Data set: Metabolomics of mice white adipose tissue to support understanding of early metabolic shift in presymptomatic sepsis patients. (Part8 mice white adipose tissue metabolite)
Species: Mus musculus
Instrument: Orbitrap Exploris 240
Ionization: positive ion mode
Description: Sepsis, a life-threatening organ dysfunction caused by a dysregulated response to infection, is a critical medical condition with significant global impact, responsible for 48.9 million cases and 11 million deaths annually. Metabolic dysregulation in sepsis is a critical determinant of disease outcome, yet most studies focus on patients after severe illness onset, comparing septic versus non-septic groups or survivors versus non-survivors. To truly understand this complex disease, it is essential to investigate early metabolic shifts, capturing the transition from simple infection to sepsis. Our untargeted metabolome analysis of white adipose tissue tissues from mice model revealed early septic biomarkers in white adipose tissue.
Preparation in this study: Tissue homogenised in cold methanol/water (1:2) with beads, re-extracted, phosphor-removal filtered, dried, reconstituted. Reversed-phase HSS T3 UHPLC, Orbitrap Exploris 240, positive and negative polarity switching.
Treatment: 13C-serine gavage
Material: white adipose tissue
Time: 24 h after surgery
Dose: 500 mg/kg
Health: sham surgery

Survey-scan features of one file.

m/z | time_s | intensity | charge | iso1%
289.179 | 507 | 1.2e5 | - | -
198.185 | 507 | 9.6e5 | - | -
310.201 | 507 | 7.4e5 | 1 | 18
265.180 | 507 | 2.3e5 | - | -
315.157 | 507 | 1.8e5 | - | -
301.248 | 508 | 6.6e5 | - | -
289.194 | 508 | 2.4e5 | - | -
468.309 | 508 | 1.8e5 | - | -
225.185 | 508 | 1.7e5 | - | -
291.196 | 509 | 1.1e6 | 1 | 22
331.188 | 509 | 8.0e5 | 1 | 18
165.055 | 509 | 4.5e5 | - | -
253.143 | 509 | 3.3e5 | - | -
197.081 | 509 | 2.6e5 | - | -
181.159 | 509 | 2.0e5 | - | -
235.133 | 509 | 1.3e5 | - | -
347.162 | 509 | 1.3e5 | - | -
211.206 | 509 | 1.2e5 | - | -
131.961 | 509 | 1.0e5 | - | -
163.148 | 509 | 1.3e5 | - | -
175.148 | 509 | 1.1e5 | - | -
365.278 | 510 | 8.9e5 | 1 | 28
240.232 | 510 | 4.8e5 | - | -
293.175 | 510 | 1.5e5 | - | -
451.771 | 510 | 1.3e5 | - | -
186.185 | 511 | 4.3e5 | - | -
450.771 | 511 | 2.6e5 | 2 | 59
279.195 | 511 | 1.7e5 | - | -
280.248 | 511 | 7.9e5 | - | -
238.144 | 511 | 6.3e5 | - | -
263.222 | 511 | 5.0e5 | - | -
294.206 | 511 | 3.7e5 | - | -
315.135 | 511 | 3.0e5 | - | -
87.084 | 511 | 1.7e5 | - | -
175.112 | 511 | 1.4e5 | - | -
200.173 | 511 | 1.3e5 | - | -
320.243 | 512 | 3.1e5 | - | -
163.075 | 512 | 1.2e5 | - | -
103.075 | 512 | 1.2e5 | - | -
230.211 | 513 | 4.0e5 | - | -
367.245 | 513 | 1.6e5 | - | -
313.237 | 513 | 1.6e5 | - | -
327.253 | 513 | 1.4e5 | - | -
594.396 | 513 | 1.9e5 | - | -
253.215 | 514 | 2.3e5 | - | -
128.107 | 514 | 1.0e5 | - | -
281.173 | 514 | 1.0e5 | - | -
581.356 | 515 | 1.2e5 | - | -
189.073 | 516 | 1.3e6 | - | -
256.300 | 517 | 8.4e5 | 1 | 17
255.232 | 517 | 1.9e5 | - | -
235.169 | 517 | 1.2e6 | 1 | 15
288.225 | 517 | 1.7e5 | - | -
279.195 | 518 | 1.4e5 | - | -
247.167 | 519 | 1.8e5 | - | -
255.123 | 519 | 1.5e5 | - | -
426.319 | 519 | 1.1e5 | - | -
704.009 | 519 | 1.1e5 | - | -
267.157 | 520 | 7.8e5 | - | -
189.112 | 520 | 7.3e5 | - | -
129.055 | 520 | 6.7e5 | - | -
101.060 | 520 | 3.1e5 | - | -
233.190 | 520 | 1.3e5 | - | -
424.282 | 521 | 5.0e5 | - | -
316.321 | 521 | 2.2e5 | - | -
87.084 | 521 | 1.9e5 | - | -
281.138 | 521 | 1.1e5 | - | -
682.290 | 521 | 5.7e5 | - | -
141.102 | 521 | 1.8e5 | - | -
84.081 | 521 | 1.1e5 | - | -
332.280 | 522 | 4.7e5 | - | -
297.243 | 522 | 4.6e5 | - | -
382.296 | 522 | 4.5e5 | - | -
279.232 | 522 | 4.4e5 | - | -
337.235 | 522 | 4.2e5 | - | -
315.253 | 522 | 3.5e5 | - | -
163.148 | 522 | 1.2e5 | - | -
315.264 | 523 | 8.3e5 | 1 | 20
419.316 | 523 | 2.3e5 | - | -
337.246 | 523 | 1.4e5 | - | -
378.813 | 523 | 1.1e5 | - | -
425.775 | 523 | 2.5e5 | 2 | 74
490.293 | 523 | 1.7e5 | - | -
498.319 | 523 | 1.7e5 | - | -
253.143 | 523 | 1.0e5 | - | -
221.190 | 524 | 2.9e5 | - | -
288.253 | 525 | 3.8e5 | - | -
186.185 | 525 | 2.2e5 | - | -
372.244 | 525 | 2.0e5 | - | -
466.293 | 525 | 1.3e5 | - | -
310.235 | 525 | 1.0e5 | - | -
279.204 | 525 | 3.5e5 | - | -
163.075 | 525 | 3.2e5 | - | -
267.925 | 525 | 1.7e5 | - | -
183.078 | 525 | 1.5e5 | - | -
161.096 | 526 | 5.7e5 | - | -
212.201 | 526 | 5.5e5 | - | -
219.174 | 526 | 5.1e5 | - | -
177.127 | 526 | 3.5e5 | - | -
98.984 | 526 | 3.4e5 | - | -
211.109 | 526 | 3.3e5 | - | -
87.084 | 526 | 1.7e5 | - | -
332.292 | 526 | 1.7e5 | - | -
685.436 | 526 | 1.3e5 | - | -
175.112 | 526 | 1.1e5 | - | -
660.308 | 527 | 3.5e5 | - | -
275.222 | 527 | 2.9e5 | - | -
211.206 | 527 | 2.6e5 | - | -
167.091 | 527 | 2.3e5 | - | -
331.284 | 527 | 2.2e5 | - | -
271.227 | 527 | 2.0e5 | - | -
313.274 | 527 | 2.0e5 | - | -
283.225 | 527 | 1.7e5 | - | -
159.117 | 527 | 1.5e5 | - | -
228.232 | 527 | 2.7e5 | - | -
868.655 | 528 | 6.4e5 | 1 | 82
445.365 | 528 | 3.7e5 | - | -
239.200 | 528 | 1.4e5 | - | -
91.849 | 529 | 1.2e6 | - | -
824.627 | 529 | 1.1e6 | - | -
213.149 | 529 | 9.2e5 | - | -
412.335 | 529 | 7.8e5 | 1 | 37
646.437 | 529 | 7.8e5 | - | -
513.245 | 529 | 7.7e5 | - | -
657.427 | 529 | 7.5e5 | 2 | 104
107.588 | 529 | 6.7e5 | - | -
457.358 | 529 | 6.2e5 | - | -
431.319 | 529 | 5.8e5 | - | -
497.272 | 529 | 5.5e5 | - | -
839.641 | 529 | 5.4e5 | 1 | 69
341.277 | 529 | 4.7e5 | - | -
94.292 | 529 | 4.6e5 | - | -
901.534 | 529 | 4.6e5 | - | -
673.397 | 529 | 4.0e5 | - | -
428.333 | 529 | 3.6e5 | - | -
107.586 | 529 | 3.2e5 | - | -
846.611 | 529 | 3.0e5 | - | -
203.086 | 529 | 1.1e6 | - | -
316.321 | 529 | 7.0e5 | - | -
878.547 | 529 | 6.0e5 | - | -
394.303 | 529 | 5.1e5 | - | -
613.169 | 529 | 5.1e5 | - | -
509.389 | 529 | 3.9e5 | - | -
427.327 | 529 | 3.6e5 | - | -
498.257 | 529 | 2.7e5 | - | -
155.047 | 529 | 2.3e5 | - | -
778.598 | 530 | 1.1e6 | - | -
451.276 | 530 | 1.0e6 | 1 | 29
267.172 | 530 | 7.4e5 | - | -
581.232 | 530 | 7.3e5 | 1 | 46
474.354 | 530 | 4.6e5 | - | -
499.265 | 530 | 4.4e5 | - | -
635.152 | 530 | 3.4e5 | - | -
503.290 | 530 | 3.4e5 | - | -
603.214 | 530 | 2.4e5 | - | -
200.173 | 530 | 1.8e5 | - | -
444.362 | 530 | 1.1e6 | - | -
366.285 | 530 | 9.1e5 | - | -
349.259 | 530 | 8.6e5 | - | -
387.214 | 531 | 6.1e5 | - | -
310.201 | 531 | 3.5e5 | - | -
239.070 | 531 | 3.0e5 | - | -
380.300 | 531 | 2.9e5 | - | -
120.102 | 531 | 1.3e5 | - | -
335.125 | 532 | 1.3e6 | 1 | 22
248.258 | 532 | 5.1e5 | - | -
351.099 | 532 | 2.5e5 | - | -
328.215 | 532 | 2.0e5 | - | -
297.242 | 532 | 1.3e5 | - | -
195.102 | 532 | 5.6e5 | - | -
265.216 | 532 | 5.0e5 | - | -
177.091 | 532 | 2.1e5 | - | -
681.996 | 532 | 1.4e5 | - | -
318.300 | 532 | 1.2e5 | - | -
266.209 | 533 | 1.1e6 | 1 | 15
269.248 | 533 | 5.4e5 | - | -
223.097 | 533 | 4.0e5 | - | -
332.292 | 533 | 3.0e5 | - | -
309.119 | 534 | 2.7e5 | - | -
251.128 | 534 | 2.3e5 | - | -
445.276 | 534 | 1.9e5 | - | -
236.072 | 534 | 1.2e5 | - | -
226.141 | 534 | 1.1e5 | - | -
326.146 | 534 | 1.1e5 | - | -
383.204 | 535 | 7.4e5 | - | -
378.249 | 535 | 2.7e5 | - | -
374.327 | 535 | 1.7e5 | - | -
158.154 | 535 | 1.1e5 | - | -
129.055 | 536 | 7.0e5 | - | -
203.128 | 536 | 5.0e5 | - | -
281.173 | 536 | 4.2e5 | - | -
299.079 | 536 | 4.0e5 | - | -
143.070 | 536 | 2.7e5 | - | -
186.120 | 536 | 2.5e5 | - | -
111.044 | 536 | 2.2e5 | - | -
683.294 | 536 | 1.8e5 | - | -
420.154 | 536 | 1.7e5 | - | -
167.055 | 536 | 8.9e5 | - | -
371.101 | 536 | 7.5e5 | 1 | 34
298.082 | 536 | 5.9e5 | - | -
299.062 | 536 | 4.5e5 | - | -
411.094 | 536 | 3.5e5 | - | -
149.045 | 536 | 3.1e5 | - | -
163.060 | 536 | 2.5e5 | - | -
181.071 | 536 | 2.5e5 | - | -
224.063 | 536 | 1.7e5 | - | -
281.051 | 536 | 1.5e5 | - | -
330.210 | 538 | 1.9e5 | - | -
207.174 | 538 | 1.5e5 | - | -
227.201 | 538 | 7.9e5 | 1 | 15
241.216 | 538 | 6.0e5 | 1 | 24
181.050 | 538 | 5.3e5 | - | -
281.209 | 538 | 4.4e5 | - | -
317.115 | 538 | 3.6e5 | - | -
191.179 | 538 | 3.2e5 | - | -
209.190 | 538 | 2.4e5 | - | -
345.185 | 538 | 1.4e5 | - | -
361.327 | 538 | 1.1e5 | - | -
233.211 | 539 | 5.1e5 | - | -
359.291 | 539 | 3.4e5 | - | -
310.201 | 539 | 2.2e5 | - | -
659.983 | 539 | 1.6e5 | - | -
121.101 | 539 | 1.0e5 | - | -
129.055 | 540 | 4.4e5 | - | -
332.331 | 540 | 2.5e5 | - | -
548.504 | 540 | 1.1e5 | - | -
413.266 | 540 | 1.0e5 | - | -
281.173 | 540 | 3.2e5 | - | -
217.143 | 540 | 2.9e5 | - | -
258.279 | 540 | 1.2e5 | - | -
399.235 | 541 | 6.5e5 | 1 | 18
277.237 | 541 | 3.1e5 | - | -
359.243 | 541 | 2.9e5 | - | -
269.211 | 541 | 1.2e5 | - | -
97.065 | 541 | 1.2e5 | - | -
281.247 | 542 | 1.5e5 | - | -
115.039 | 542 | 1.5e5 | - | -
565.567 | 542 | 1.1e5 | - | -
285.242 | 542 | 8.4e5 | 1 | 17
293.209 | 542 | 2.2e5 | - | -
183.174 | 543 | 2.3e5 | - | -
177.127 | 543 | 1.4e5 | - | -
253.143 | 543 | 1.4e5 | - | -
275.222 | 544 | 7.0e5 | - | -
492.309 | 544 | 6.6e5 | 1 | 26
163.112 | 544 | 2.3e5 | - | -
275.258 | 544 | 7.4e5 | - | -
292.284 | 544 | 6.5e5 | - | -
355.215 | 544 | 3.9e5 | - | -
406.297 | 544 | 3.7e5 | - | -
450.297 | 544 | 2.4e5 | - | -
316.321 | 544 | 2.3e5 | - | -
135.080 | 544 | 1.7e5 | - | -
660.487 | 544 | 1.3e5 | - | -
179.107 | 544 | 1.1e5 | - | -
225.148 | 544 | 1.0e5 | - | -
719.491 | 545 | 7.9e5 | 1 | 38
392.281 | 545 | 7.3e5 | - | -
397.237 | 545 | 5.4e5 | 1 | 23
415.248 | 545 | 3.3e5 | - | -
375.254 | 545 | 3.1e5 | - | -
727.478 | 545 | 2.9e5 | - | -
411.253 | 545 | 1.9e5 | - | -
131.070 | 545 | 1.9e5 | - | -
394.316 | 545 | 1.8e5 | - | -
356.248 | 545 | 1.7e5 | - | -
405.301 | 545 | 1.4e5 | - | -
225.132 | 545 | 1.2e5 | - | -
92.811 | 545 | 1.2e5 | - | -
225.185 | 545 | 1.1e5 | - | -
357.245 | 546 | 5.0e5 | - | -
426.298 | 546 | 2.8e5 | - | -
538.145 | 546 | 1.6e5 | - | -
396.240 | 546 | 1.3e5 | - | -
85.101 | 546 | 1.3e5 | - | -
659.482 | 546 | 2.3e5 | - | -
689.492 | 546 | 1.2e5 | - | -
227.128 | 546 | 1.2e5 | - | -
321.167 | 547 | 6.8e5 | - | -
297.083 | 547 | 6.7e5 | - | -
299.062 | 547 | 2.3e5 | - | -
158.096 | 547 | 1.0e5 | - | -
592.129 | 548 | 2.5e5 | - | -
363.320 | 548 | 8.2e5 | 1 | 27
421.323 | 548 | 6.4e5 | 1 | 30
345.309 | 548 | 1.9e5 | - | -
535.335 | 549 | 1.1e5 | - | -
237.221 | 550 | 1.5e5 | - | -
247.227 | 551 | 8.4e5 | 1 | 17
445.224 | 551 | 2.3e5 | - | -
616.463 | 551 | 1.5e5 | - | -
361.327 | 551 | 1.1e5 | - | -
416.268 | 551 | 1.1e6 | 1 | 20
459.179 | 551 | 9.2e5 | 1 | 19
319.284 | 551 | 8.6e5 | 1 | 26
423.241 | 551 | 6.0e5 | 1 | 24
326.378 | 551 | 3.8e5 | - | -
467.205 | 551 | 2.9e5 | - | -
458.181 | 551 | 1.8e5 | - | -
350.327 | 551 | 1.4e5 | - | -
195.174 | 551 | 1.3e5 | - | -
463.136 | 551 | 1.1e5 | - | -
291.253 | 552 | 1.2e6 | 1 | 15
308.280 | 552 | 5.9e5 | 1 | 16
255.232 | 552 | 3.8e5 | - | -
387.274 | 552 | 3.0e5 | - | -
484.384 | 552 | 2.2e5 | - | -
528.411 | 552 | 2.1e5 | - | -
341.267 | 552 | 2.1e5 | - | -
572.437 | 552 | 2.0e5 | - | -
213.185 | 552 | 1.8e5 | - | -
428.270 | 552 | 1.3e5 | - | -
335.279 | 553 | 5.0e5 | 1 | 24
396.332 | 553 | 3.7e5 | 1 | 26
352.306 | 553 | 5.2e5 | 1 | 24
683.293 | 553 | 1.6e5 | - | -
438.378 | 553 | 1.1e5 | - | -
300.290 | 554 | 3.2e5 | - | -
437.374 | 554 | 2.0e5 | - | -
214.216 | 554 | 1.9e5 | - | -
295.226 | 554 | 1.4e5 | - | -
226.217 | 555 | 1.5e5 | - | -
394.280 | 555 | 1.2e6 | 1 | 20
301.218 | 555 | 3.8e5 | - | -
306.264 | 555 | 3.7e5 | - | -
415.209 | 555 | 3.0e5 | - | -
372.347 | 555 | 2.8e5 | - | -
377.253 | 555 | 1.9e5 | - | -
337.216 | 555 | 1.8e5 | - | -
215.201 | 555 | 1.8e5 | - | -
408.296 | 555 | 1.7e5 | - | -
667.479 | 555 | 1.6e5 | - | -
318.244 | 556 | 6.2e5 | - | -
574.449 | 556 | 6.1e5 | - | -
579.404 | 556 | 5.9e5 | - | -
109.101 | 556 | 4.9e5 | - | -
95.085 | 556 | 4.1e5 | - | -
323.200 | 556 | 3.7e5 | - | -
201.185 | 556 | 3.7e5 | - | -
468.308 | 556 | 2.6e5 | - | -
81.070 | 556 | 2.5e5 | - | -
637.468 | 556 | 2.5e5 | 2 | 77
332.261 | 556 | 2.3e5 | - | -
375.146 | 556 | 2.1e5 | - | -
315.234 | 556 | 1.9e5 | - | -
115.039 | 556 | 1.8e5 | - | -
165.164 | 556 | 1.8e5 | - | -
317.248 | 556 | 1.7e5 | - | -
97.101 | 556 | 1.1e5 | - | -
465.249 | 557 | 1.1e6 | 1 | 24
363.311 | 557 | 7.6e5 | 1 | 16
310.238 | 557 | 5.7e5 | - | -
385.293 | 557 | 3.8e5 | - | -
237.148 | 557 | 2.2e5 | - | -
616.050 | 557 | 1.7e5 | - | -
645.466 | 557 | 1.6e5 | - | -
181.086 | 557 | 1.3e5 | - | -
368.425 | 557 | 1.2e5 | - | -
487.231 | 557 | 1.2e6 | 1 | 21
268.227 | 557 | 1.1e6 | 1 | 18
191.179 | 557 | 9.2e5 | - | -
503.205 | 557 | 3.8e5 | - | -
233.190 | 557 | 3.7e5 | - | -
492.309 | 557 | 1.5e5 | - | -
394.353 | 557 | 1.4e5 | - | -
655.512 | 557 | 1.2e5 | - | -
129.055 | 557 | 1.1e5 | - | -
87.084 | 558 | 2.0e5 | - | -
239.237 | 558 | 1.3e5 | - | -
373.306 | 559 | 6.5e5 | 1 | 22
239.163 | 559 | 1.2e5 | - | -
364.834 | 559 | 1.1e5 | - | -
217.068 | 559 | 1.0e5 | - | -
645.967 | 559 | 1.0e5 | - | -
387.274 | 561 | 6.0e5 | 1 | 23
429.319 | 561 | 5.9e5 | 1 | 26
531.257 | 561 | 4.8e5 | 1 | 28
115.039 | 561 | 1.7e5 | - | -
616.385 | 561 | 1.3e5 | - | -
438.379 | 561 | 1.2e5 | - | -
407.337 | 562 | 1.8e5 | - | -
542.324 | 563 | 2.7e5 | - | -
395.277 | 563 | 1.5e5 | - | -
355.285 | 563 | 1.4e5 | - | -
247.227 | 563 | 5.0e5 | - | -
267.268 | 564 | 3.7e5 | - | -
253.216 | 564 | 2.3e5 | - | -
421.309 | 564 | 1.3e5 | - | -
342.308 | 565 | 8.5e5 | 1 | 15
615.957 | 565 | 2.0e5 | 2 | 51
282.279 | 565 | 1.7e5 | - | -
443.241 | 565 | 1.3e5 | - | -
513.322 | 565 | 1.1e5 | - | -
405.285 | 565 | 8.6e5 | 1 | 21
271.190 | 565 | 4.1e5 | - | -
623.452 | 565 | 1.7e5 | 2 | 66
329.280 | 565 | 1.6e5 | - | -
741.458 | 565 | 1.5e5 | - | -
373.259 | 565 | 1.2e5 | - | -
739.606 | 566 | 6.6e5 | 1 | 47
